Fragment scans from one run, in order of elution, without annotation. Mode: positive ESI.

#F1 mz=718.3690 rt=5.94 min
m/z,intensidad
116.070,0.044
126.054,0.271
138.054,0.147
144.065,0.066
168.065,0.086
186.076,0.195
187.107,0.401
204.086,1.000
205.089,0.086
366.138,0.061
528.194,0.176
529.194,0.054
573.427,0.061
716.354,0.033

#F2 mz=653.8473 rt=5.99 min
m/z,intensidad
84.044,0.027
126.054,0.324
127.059,0.017
138.054,0.124
144.065,0.061
168.065,0.099
186.075,0.185
204.086,1.000
205.089,0.085
206.091,0.018
353.285,0.028
366.140,0.036
444.383,0.069
528.193,0.092

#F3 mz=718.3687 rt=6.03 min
m/z,intensidad
126.055,0.223
138.054,0.127
144.065,0.047
147.076,0.040
168.065,0.101
186.075,0.196
187.107,0.521
188.110,0.048
204.086,1.000
205.089,0.082
366.140,0.051
528.193,0.153
529.196,0.038
573.427,0.048

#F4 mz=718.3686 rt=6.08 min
m/z,intensidad
116.071,0.049
126.054,0.303
138.055,0.149
144.065,0.076
168.065,0.078
186.075,0.178
187.107,0.319
204.086,1.000
205.089,0.076
366.138,0.068
528.192,0.120

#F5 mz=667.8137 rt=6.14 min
m/z,intensidad
84.044,0.031
86.097,0.025
116.070,0.040
126.055,0.300
138.055,0.140
144.065,0.062
145.049,0.024
168.065,0.103
186.076,0.173
204.086,1.000
205.090,0.096
366.140,0.056
498.181,0.034
528.193,0.075

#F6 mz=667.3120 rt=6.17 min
m/z,intensidad
84.044,0.034
97.028,0.020
126.055,0.307
127.058,0.026
138.055,0.156
144.066,0.074
145.050,0.024
168.065,0.102
186.076,0.186
204.086,1.000
205.090,0.105
366.140,0.058
528.194,0.081
529.196,0.025

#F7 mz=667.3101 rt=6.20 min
m/z,intensidad
84.044,0.024
97.028,0.018
126.054,0.322
127.038,0.019
135.116,0.031
138.054,0.128
144.065,0.069
145.048,0.021
168.065,0.114
186.075,0.203
204.086,1.000
205.089,0.091
366.139,0.059
528.193,0.086

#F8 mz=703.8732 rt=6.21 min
m/z,intensidad
112.111,0.036
126.054,0.281
138.054,0.151
144.065,0.060
158.117,0.426
159.120,0.037
168.065,0.117
186.075,0.191
204.086,1.000
205.089,0.103
366.139,0.057
528.192,0.162
529.197,0.033
544.435,0.054

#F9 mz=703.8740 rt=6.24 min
m/z,intensidad
112.112,0.045
126.054,0.317
138.055,0.168
144.065,0.077
158.117,0.552
159.121,0.041
168.065,0.132
186.076,0.234
204.086,1.000
205.089,0.096
366.140,0.056
528.192,0.146
529.195,0.036
544.436,0.055

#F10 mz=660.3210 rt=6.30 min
m/z,intensidad
84.044,0.025
126.054,0.312
138.054,0.165
144.065,0.062
145.049,0.032
168.065,0.111
186.076,0.180
204.086,1.000
205.090,0.080
323.237,0.023
366.139,0.075
421.311,0.023
439.321,0.059
528.193,0.071

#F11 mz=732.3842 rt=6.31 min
m/z,intensidad
126.055,0.247
138.054,0.126
144.065,0.059
168.065,0.125
186.076,0.215
204.086,1.000
205.089,0.091
215.139,0.437
216.143,0.059
366.139,0.045
528.192,0.148

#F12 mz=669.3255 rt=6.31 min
m/z,intensidad
83.049,0.022
84.044,0.022
126.055,0.293
138.055,0.146
144.065,0.068
145.049,0.028
168.065,0.114
186.076,0.183
204.086,1.000
205.090,0.085
300.108,0.021
366.139,0.075
439.321,0.031
528.193,0.085

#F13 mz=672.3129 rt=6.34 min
m/z,intensidad
85.028,0.024
126.054,0.295
138.054,0.144
144.065,0.075
145.049,0.027
168.065,0.114
186.076,0.188
204.086,1.000
205.090,0.095
366.139,0.067
388.108,0.025
528.192,0.082
550.161,0.025
672.316,0.085

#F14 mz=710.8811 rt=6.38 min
m/z,intensidad
126.054,0.274
132.102,0.037
138.054,0.149
144.065,0.062
168.065,0.147
172.133,0.590
173.135,0.057
186.076,0.224
204.086,1.000
205.089,0.097
366.140,0.050
528.193,0.156
529.194,0.034
558.451,0.053

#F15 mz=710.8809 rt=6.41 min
m/z,intensidad
126.054,0.285
132.101,0.032
138.054,0.162
144.065,0.067
145.049,0.036
168.065,0.132
172.133,0.551
173.135,0.053
186.075,0.207
204.086,1.000
205.089,0.092
366.139,0.051
528.192,0.132
558.451,0.046

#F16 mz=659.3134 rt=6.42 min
m/z,intensidad
84.044,0.021
126.054,0.290
138.054,0.145
144.065,0.065
145.049,0.027
168.065,0.115
186.075,0.186
187.078,0.020
204.086,1.000
205.089,0.088
366.139,0.066
437.303,0.033
455.315,0.025
528.192,0.077

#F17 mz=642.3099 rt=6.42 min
m/z,intensidad
84.044,0.042
126.054,0.318
127.038,0.033
138.055,0.138
144.064,0.071
168.065,0.114
186.075,0.207
204.086,1.000
205.089,0.095
336.129,0.035
366.140,0.074
403.300,0.040
421.311,0.053
528.191,0.098

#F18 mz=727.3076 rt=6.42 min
m/z,intensidad
126.054,0.289
138.054,0.211
144.064,0.082
155.081,0.309
168.065,0.146
186.075,0.273
204.086,1.000
205.090,0.076
528.193,0.073
573.294,0.069
718.302,0.166
718.806,0.185
719.302,0.115
727.307,0.152

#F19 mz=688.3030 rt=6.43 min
m/z,intensidad
126.054,0.305
138.054,0.241
144.065,0.105
145.049,0.041
168.065,0.184
186.075,0.290
204.086,1.000
205.089,0.112
366.138,0.056
388.108,0.057
528.193,0.055
686.295,0.106
686.799,0.070
688.306,0.261

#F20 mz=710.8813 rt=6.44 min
m/z,intensidad
126.054,0.326
138.054,0.168
144.065,0.090
145.049,0.043
168.065,0.134
172.132,0.410
173.135,0.058
186.076,0.228
204.086,1.000
205.089,0.104
366.140,0.056
528.192,0.115
533.311,0.067
558.450,0.044

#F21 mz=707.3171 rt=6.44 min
m/z,intensidad
126.055,0.263
127.039,0.036
138.054,0.157
144.065,0.060
145.049,0.052
168.065,0.136
172.133,0.185
186.076,0.197
204.086,1.000
205.090,0.084
366.139,0.070
528.193,0.105
533.311,0.157
534.313,0.054

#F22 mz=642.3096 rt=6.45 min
m/z,intensidad
126.054,0.297
138.054,0.164
144.065,0.054
145.049,0.025
168.065,0.090
186.076,0.180
204.086,1.000
205.090,0.079
336.130,0.034
366.139,0.067
403.299,0.033
421.310,0.044
422.311,0.026
528.192,0.090

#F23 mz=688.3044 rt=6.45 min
m/z,intensidad
126.054,0.285
135.116,0.044
138.055,0.238
144.065,0.108
168.065,0.172
186.076,0.270
204.086,1.000
205.089,0.104
366.140,0.062
388.108,0.065
528.192,0.055
686.298,0.089
686.797,0.069
688.306,0.228

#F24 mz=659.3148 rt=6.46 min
m/z,intensidad
126.054,0.317
135.116,0.043
138.054,0.150
144.065,0.058
145.048,0.034
163.059,0.029
168.065,0.112
186.075,0.186
204.086,1.000
205.089,0.085
366.139,0.082
437.304,0.081
438.309,0.031
528.192,0.085

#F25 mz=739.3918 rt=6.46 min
m/z,intensidad
126.055,0.272
138.055,0.137
144.066,0.071
168.066,0.109
174.124,0.064
183.149,0.040
186.076,0.204
204.086,1.000
205.089,0.090
229.154,0.855
230.158,0.108
366.141,0.045
528.194,0.139
529.199,0.037

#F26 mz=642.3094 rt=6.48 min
m/z,intensidad
84.045,0.028
126.055,0.320
138.054,0.152
144.065,0.072
145.049,0.028
168.065,0.111
186.076,0.191
204.086,1.000
205.090,0.099
336.129,0.033
366.140,0.065
498.184,0.028
528.195,0.083
624.217,0.027

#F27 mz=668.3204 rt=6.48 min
m/z,intensidad
83.049,0.025
84.044,0.032
126.055,0.312
135.116,0.025
138.055,0.158
144.065,0.074
145.050,0.026
168.065,0.118
186.075,0.195
204.086,1.000
205.089,0.096
336.130,0.024
366.139,0.076
528.193,0.069

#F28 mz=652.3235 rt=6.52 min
m/z,intensidad
126.054,0.284
135.116,0.034
138.054,0.144
144.065,0.062
168.064,0.110
186.075,0.194
204.086,1.000
205.089,0.091
336.128,0.034
366.139,0.086
423.325,0.028
498.181,0.039
528.191,0.100
624.212,0.022

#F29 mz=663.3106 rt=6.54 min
m/z,intensidad
84.044,0.037
126.054,0.324
127.058,0.032
135.116,0.041
138.054,0.146
144.065,0.074
168.064,0.108
186.075,0.194
204.086,1.000
205.089,0.088
366.139,0.060
528.192,0.077
573.286,0.032
663.311,0.096

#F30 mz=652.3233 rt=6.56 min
m/z,intensidad
84.044,0.022
126.054,0.272
135.116,0.036
138.054,0.142
144.065,0.063
168.065,0.106
186.075,0.186
204.086,1.000
205.089,0.085
336.128,0.033
366.138,0.083
423.325,0.029
498.181,0.038
528.192,0.094

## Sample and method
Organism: Melophlus (sponge)
Sample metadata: extract: dichloromethane-methanol (1:1); material: frozen sponge tissue; setting: Guam; method: C18 reversed phase, positive ESI, Bruker ImpactII Qq-TOF
Data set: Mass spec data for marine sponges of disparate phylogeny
